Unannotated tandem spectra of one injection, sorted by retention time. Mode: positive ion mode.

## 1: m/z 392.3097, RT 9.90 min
392.315;100  390.212;13  381.899;14  322.820;14  283.768;18  256.898;13  239.946;16  236.932;14  225.039;14  210.971;16  153.958;13  150.965;14  150.945;13  131.002;16

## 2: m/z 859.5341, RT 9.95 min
859.538;100  684.721;9  614.251;12  592.265;9  554.826;10  536.768;9  530.318;11  497.811;8  477.873;10  365.137;9  357.180;8  240.094;9  218.970;10  135.007;9

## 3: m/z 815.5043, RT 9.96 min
815.510;100  813.683;16  812.617;11  695.260;11  670.613;16  518.782;11  491.834;14  337.940;12  301.089;11  262.147;12  199.086;11  185.077;11  184.072;59  135.005;11

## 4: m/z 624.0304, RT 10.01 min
622.029;100  558.016;5  541.010;4  540.003;11  477.989;3  475.993;3  455.985;3  415.970;4  413.976;3  393.966;6  331.951;4  327.227;3  292.925;2  291.937;3

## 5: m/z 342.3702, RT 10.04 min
342.373;100  340.322;9  322.080;9  320.058;9  314.027;8  303.200;10  298.354;8  283.178;9  281.881;10  267.269;8  263.996;9  256.152;8  145.060;8  136.929;7

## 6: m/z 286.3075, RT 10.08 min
286.309;100  284.329;47  268.304;14  246.055;11  244.145;12  239.937;11  220.941;11  177.165;11  157.100;14  147.116;11  143.082;11  115.074;12  106.981;12  98.986;13

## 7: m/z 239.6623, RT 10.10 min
226.145;23  225.143;58  218.138;100  204.115;28  189.097;19  182.086;21  174.074;25  173.075;20  168.082;22  162.081;21  153.063;25  137.069;21  136.952;20  118.927;23

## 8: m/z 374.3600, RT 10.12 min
374.361;100  372.257;4  349.012;4  333.154;5  327.345;6  326.341;21  310.847;4  300.944;4  282.315;4  280.232;4  258.909;4  206.941;4  120.089;4  118.084;4

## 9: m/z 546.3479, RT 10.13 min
546.351;100  510.448;8  492.095;8  489.270;11  487.277;44  435.075;9  342.315;12  341.303;19  313.195;9  258.906;9  146.983;17  144.988;8  134.089;8  104.108;38

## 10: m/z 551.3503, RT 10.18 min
551.352;100  548.842;15  542.783;18  535.749;17  508.839;12  508.084;12  490.833;16  465.855;12  462.155;14  459.280;12  425.214;12  355.185;12  350.889;12  135.010;12

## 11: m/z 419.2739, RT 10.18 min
419.275;100  416.387;9  411.246;7  393.217;8  391.459;7  350.896;6  347.861;7  330.876;10  299.159;9  293.134;8  249.925;7  225.123;8  184.074;6  136.933;7

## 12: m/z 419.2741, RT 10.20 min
419.275;100  386.447;6  376.944;5  345.904;5  324.087;5  303.175;6  285.259;6  270.019;5  242.943;5  196.174;6  165.922;5  155.066;5  143.067;5  105.107;5

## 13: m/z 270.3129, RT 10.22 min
270.315;100  265.882;12  249.118;9  198.105;9  178.937;9  177.168;10  176.930;10  155.977;8  145.101;9  134.993;9  130.118;9  128.947;9  117.072;14  97.993;9

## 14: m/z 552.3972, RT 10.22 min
552.400;39  532.332;9  478.347;12  476.325;9  475.479;8  463.118;8  451.035;10  436.271;8  432.865;10  270.314;8  185.070;8  184.073;100  163.147;13  125.000;15

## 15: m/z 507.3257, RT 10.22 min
507.327;100  464.983;20  390.259;14  381.200;17  374.938;15  371.811;14  350.427;14  283.236;16  268.980;13  233.075;15  215.091;16  190.988;16  180.987;14  162.124;16

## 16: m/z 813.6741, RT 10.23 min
813.669;21  739.125;12  736.886;12  688.397;12  653.872;16  552.925;15  523.935;12  456.997;13  334.965;12  292.304;13  267.217;14  226.948;15  184.072;100  146.984;15

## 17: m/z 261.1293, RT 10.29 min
261.131;100  259.280;23  224.019;13  222.176;11  199.154;12  198.971;9  194.969;10  179.955;13  173.130;11  173.046;9  137.092;13  118.919;9  108.087;10  106.071;11

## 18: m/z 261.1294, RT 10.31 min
261.131;100  240.144;11  234.009;9  222.185;10  217.144;9  203.137;8  198.960;11  195.022;8  180.963;8  154.942;8  145.021;11  134.118;11  131.086;9  123.949;9

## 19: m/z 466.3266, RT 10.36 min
466.327;100  463.296;13  449.309;13  425.306;14  425.300;20  423.281;22  397.920;13  312.325;15  295.319;16  294.946;15  294.312;58  217.062;14  173.081;12  135.000;13

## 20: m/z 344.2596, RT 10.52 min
344.262;100  342.269;4  328.241;6  327.237;10  311.040;3  305.275;3  299.141;3  298.257;6  281.226;3  264.271;5  255.217;4  241.270;4  240.268;14  123.118;3

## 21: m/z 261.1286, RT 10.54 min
261.132;100  259.277;16  240.200;7  217.106;10  210.997;14  207.973;9  203.139;12  158.926;13  151.038;8  149.935;16  132.089;10  130.888;10

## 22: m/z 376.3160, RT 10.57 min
376.319;100  354.001;10  344.244;10  342.731;8  337.169;8  332.152;11  330.207;9  314.168;11  301.217;7  289.984;10  289.930;8  237.968;11  195.094;11  136.927;10

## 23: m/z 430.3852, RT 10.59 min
430.390;65  428.368;58  400.302;9  385.263;8  379.170;8  369.304;8  364.890;8  313.302;10  312.295;11  311.294;100  292.930;8  269.803;8  269.146;8  185.153;8

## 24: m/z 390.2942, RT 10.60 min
390.295;100  374.156;10  371.236;12  363.292;12  361.250;10  352.980;12  351.176;10  346.956;10  329.253;11  310.223;14  279.161;12  224.097;13  119.081;10  118.919;10

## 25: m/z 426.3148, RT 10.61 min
426.317;73  414.327;79  385.286;69  362.291;78  353.410;67  350.941;82  311.310;73  272.921;100  258.278;77  232.125;69  220.052;74  201.083;65  166.949;72  144.103;73

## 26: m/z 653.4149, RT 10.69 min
653.405;10  610.237;9  540.977;9  540.047;9  525.499;8  351.185;13  349.176;33  329.243;8  328.235;25  327.230;100  325.217;13  323.267;10  219.170;8  107.973;8

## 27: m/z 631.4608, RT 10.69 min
631.468;7  617.966;10  605.826;7  593.016;7  546.355;7  356.319;7  328.230;31  327.226;100  325.278;7  325.214;9  285.013;8  247.171;7  220.046;7  183.111;7

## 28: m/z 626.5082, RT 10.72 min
624.028;30  623.035;44  593.389;12  466.048;12  393.959;11  330.217;14  329.250;11  328.239;56  327.229;100  326.287;16  326.213;11  322.276;23  167.992;11  127.988;12

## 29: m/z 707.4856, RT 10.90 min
707.490;100  564.527;11  502.011;8  438.006;8  402.894;9  378.085;9  372.915;8  366.877;8  343.214;10  340.924;8  310.314;9  308.291;9  184.074;11  96.087;9

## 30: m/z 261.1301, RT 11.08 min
261.130;100  259.275;9  250.949;12  235.100;12  225.912;13  204.142;7  203.139;7  201.865;8  178.888;11  174.992;8  164.992;10  164.040;11  142.951;8  136.936;11

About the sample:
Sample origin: Fusobacterium periodonticum
Mass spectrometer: maXis
This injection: material: biofilm extract
Project: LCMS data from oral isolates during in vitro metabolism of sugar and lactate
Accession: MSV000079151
